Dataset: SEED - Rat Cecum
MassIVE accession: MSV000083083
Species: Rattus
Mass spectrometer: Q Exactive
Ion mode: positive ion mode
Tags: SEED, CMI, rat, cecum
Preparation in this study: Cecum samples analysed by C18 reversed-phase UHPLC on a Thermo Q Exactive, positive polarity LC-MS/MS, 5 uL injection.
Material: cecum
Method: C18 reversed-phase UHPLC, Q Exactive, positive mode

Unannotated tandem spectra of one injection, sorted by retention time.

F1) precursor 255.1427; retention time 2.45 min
ProductMz = 68.9940 83.0217 84.9598 94.0951 156.0799 179.9066 195.1098 232.9275 255.1424
RA = 2 13 3 2 3 3 21 4 100

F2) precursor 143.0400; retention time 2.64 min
ProductMz = 60.9584 60.9870 78.9973 84.9598 97.0076 102.0131 102.9701 120.0235
RA = 3 3 6 37 25 9 6 100

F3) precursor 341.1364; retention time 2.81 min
ProductMz = 56.9438 68.0240 70.0655 89.1157 183.1289 216.7704 229.1550 341.1357
RA = 4 5 13 5 6 6 13 100

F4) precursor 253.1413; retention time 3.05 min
ProductMz = 206.1539 226.9184 234.1488 253.1406
RA = 28 6 12 100

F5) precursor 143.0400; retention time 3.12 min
ProductMz = 60.9581 60.9870 78.9971 79.0180 84.9597 97.0075 102.0128 102.9703 120.0235
RA = 3 3 7 3 29 22 12 5 100

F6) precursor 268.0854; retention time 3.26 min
ProductMz = 69.0373 84.9880 107.0497 156.0764 171.0323 176.8404 209.0488 226.1552 227.0589 228.0621 245.0694 246.0733 263.0804
RA = 2 2 3 9 11 3 10 4 61 4 100 5 38

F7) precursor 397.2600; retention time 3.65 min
ProductMz = 74.0237 112.1530 117.9845 117.9931 123.9135 167.0707 325.0818 379.2426 397.2564
RA = 4 4 4 4 5 9 4 5 100

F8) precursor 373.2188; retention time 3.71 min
ProductMz = 78.9717 115.0370 130.0650 207.1768 281.1731 333.0626 373.2203
RA = 3 12 6 3 14 4 100

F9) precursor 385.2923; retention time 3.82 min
ProductMz = 177.0885 190.9560 385.2917
RA = 6 5 100

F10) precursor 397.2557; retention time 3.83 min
ProductMz = 50.0389 272.1280 273.1316 363.3778 379.2502 379.2971 397.2564
RA = 3 16 3 3 4 3 100

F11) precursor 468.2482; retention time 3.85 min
ProductMz = 55.9194 65.9084 211.1422 285.1601 324.2552 343.1653 344.1727 345.1771 468.2502
RA = 3 3 4 15 4 30 100 6 21

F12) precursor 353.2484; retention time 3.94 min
ProductMz = 81.0703 95.0854 157.1008 203.8789 225.1654 271.1680 340.0042 353.2495
RA = 7 10 7 7 6 7 7 100

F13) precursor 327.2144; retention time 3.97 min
ProductMz = 61.0626 62.9822 73.9704 93.0699 192.0441 202.0834 217.0399 221.8271 235.0500 253.1954 258.0663 283.2338 309.1413
RA = 4 8 5 5 5 11 5 5 100 10 53 5 6

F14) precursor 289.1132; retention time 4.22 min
ProductMz = 62.9821 87.9769 90.9767 95.0852 105.0035 145.1007 190.1602 200.1263 286.8762
RA = 10 8 16 3 100 2 2 2 2

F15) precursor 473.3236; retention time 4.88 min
ProductMz = 74.9420 96.1029 231.1380 373.2036 391.2141 409.2257 410.2292 427.2365 428.2419 473.3234
RA = 2 2 3 7 5 49 4 76 13 100

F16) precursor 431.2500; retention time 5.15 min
ProductMz = 53.9076 124.0583 431.2460
RA = 6 8 100

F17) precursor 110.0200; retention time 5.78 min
ProductMz = 67.0545 72.9374 77.9989 81.0700 86.0065 87.0041 90.9478 96.0092
RA = 11 3 16 4 2 100 3 10

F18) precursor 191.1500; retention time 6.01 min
ProductMz = 55.0549 133.0651 145.1020 146.0597 148.1117
RA = 6 15 8 15 100

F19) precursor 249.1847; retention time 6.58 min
ProductMz = 55.0548 65.0350 67.0546 69.0703 79.0545 81.0699 93.0698 95.0851 97.0646 107.0855 109.1008 119.0854 121.1012 133.1012 135.1167 147.1173 148.8165 149.1324 153.0901 189.1267 189.1640 193.1226 213.1642 231.1743 249.1832
RA = 8 5 6 8 8 23 27 43 5 49 10 12 34 26 100 9 7 24 10 8 38 14 11 14 94

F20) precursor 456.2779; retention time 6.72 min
ProductMz = 69.0751 80.9479 96.9036 124.0844 125.0609 134.8942 136.0954 350.0636 384.8656 394.6949 415.2531 433.2619 451.2731
RA = 6 79 6 6 6 6 7 7 8 6 29 100 46

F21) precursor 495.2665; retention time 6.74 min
ProductMz = 64.9613 67.0993 115.9838 196.1300 233.1142 335.7647 411.1973 412.2016 413.2152 431.2230 432.2268 449.2343 450.2417 467.2459
RA = 5 3 5 5 5 5 6 5 33 100 10 66 7 9

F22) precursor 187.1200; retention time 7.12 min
ProductMz = 88.0216 122.9645 187.1226
RA = 18 4 100

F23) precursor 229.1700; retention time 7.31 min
ProductMz = 64.0845 229.1697
RA = 4 100

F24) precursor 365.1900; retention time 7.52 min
ProductMz = 50.9600 242.1248 279.1048 281.1205 283.1356 295.0441 299.1314 301.1463 319.1553
RA = 4 5 12 22 8 6 8 100 48

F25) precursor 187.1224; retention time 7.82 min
ProductMz = 72.9511 83.0855 88.0215 122.9644 146.8457 153.8899 187.1227
RA = 2 3 12 12 2 2 100

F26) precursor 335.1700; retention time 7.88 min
ProductMz = 54.9808 55.9349 69.9042 79.8830 86.8904 224.1802 237.0578 249.9139 255.0681 329.1197 331.1372 333.1509 335.1670
RA = 3 4 4 4 4 4 4 4 7 5 6 27 100

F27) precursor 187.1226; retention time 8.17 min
ProductMz = 76.9147 83.0857 88.0215 97.8715 101.1117 122.9645 145.9802 154.9535 187.1227
RA = 1 2 10 1 1 10 2 2 100

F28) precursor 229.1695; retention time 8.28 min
ProductMz = 148.0865 229.1696
RA = 4 100

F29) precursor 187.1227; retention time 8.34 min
ProductMz = 63.0049 88.0217 122.9641 145.9799 187.1226
RA = 1 10 7 1 100

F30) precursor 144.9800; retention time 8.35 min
ProductMz = 62.9294 103.9554 121.9661 144.9821
RA = 21 14 100 4

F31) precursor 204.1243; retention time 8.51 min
ProductMz = 72.9374 90.9478 112.9667 113.9637 131.9742 134.0964 148.1123 154.9902 162.1277
RA = 8 3 2 100 36 2 3 8 7

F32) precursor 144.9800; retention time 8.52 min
ProductMz = 62.9295 103.9555 121.9661 144.9820
RA = 20 12 100 4

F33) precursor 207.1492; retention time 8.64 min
ProductMz = 80.9480 84.9598 108.0805 115.9640 133.9746 148.1118 149.0595 150.1280 156.9908 165.9911 184.0018 207.1492
RA = 2 2 2 100 24 13 2 2 2 6 9 42

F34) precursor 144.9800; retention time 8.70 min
ProductMz = 62.9294 103.9555 121.9660 144.9820
RA = 19 11 100 4

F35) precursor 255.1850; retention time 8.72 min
ProductMz = 78.0571 87.9770 154.1607 175.9785 255.1859
RA = 6 11 8 7 100

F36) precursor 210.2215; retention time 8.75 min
ProductMz = 63.9088 103.9166 117.9599 119.9571 127.9463 128.9507 146.9610 151.0479 210.2216
RA = 5 6 9 12 7 98 68 9 100

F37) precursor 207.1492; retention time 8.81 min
ProductMz = 80.9482 106.0652 108.0812 115.9640 122.0964 133.9743 148.1120 150.1271 156.9909 162.1280 165.1141 165.9907 166.0976 184.0019 190.1601 207.1487
RA = 4 4 2 100 4 29 17 4 4 3 4 4 2 10 2 60

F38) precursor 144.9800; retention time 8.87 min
ProductMz = 62.9294 103.9555 121.9660 144.9821
RA = 18 13 100 4

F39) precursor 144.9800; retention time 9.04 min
ProductMz = 62.9294 103.9554 121.9660 144.9821
RA = 21 13 100 4

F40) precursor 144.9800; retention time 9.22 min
ProductMz = 62.9294 103.9555 121.9661 144.9821
RA = 20 12 100 5

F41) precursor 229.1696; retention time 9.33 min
ProductMz = 179.0831 229.1696
RA = 4 100

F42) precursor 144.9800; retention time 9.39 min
ProductMz = 62.9294 103.9555 121.9660 144.9818
RA = 18 15 100 4

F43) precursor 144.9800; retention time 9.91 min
ProductMz = 62.9294 103.9555 121.9660 144.9818
RA = 17 12 100 3

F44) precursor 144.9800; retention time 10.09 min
ProductMz = 62.9295 103.9556 121.9661 144.9826
RA = 16 14 100 3

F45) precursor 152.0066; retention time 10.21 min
ProductMz = 88.0043 89.0019 97.0096 100.0140 111.0202 115.9640 133.9739 140.8986 146.0299
RA = 100 36 39 10 10 12 10 7 7

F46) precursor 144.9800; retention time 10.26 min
ProductMz = 62.9294 103.9555 120.9649 121.9661 144.9824
RA = 21 14 3 100 4

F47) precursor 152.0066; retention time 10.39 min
ProductMz = 62.9747 87.9998 88.0042 97.0094
RA = 10 13 100 31

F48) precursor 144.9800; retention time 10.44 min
ProductMz = 62.9294 103.9555 121.9661 144.9818
RA = 20 15 100 4

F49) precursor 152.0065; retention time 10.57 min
ProductMz = 88.0044 97.0096 115.9640 118.9144 133.9750
RA = 87 100 24 18 19

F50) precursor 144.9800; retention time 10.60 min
ProductMz = 62.9294 103.9555 121.9660 144.9821
RA = 21 14 100 4

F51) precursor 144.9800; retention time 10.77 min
ProductMz = 62.9294 103.9555 121.9660 144.9822
RA = 21 14 100 4
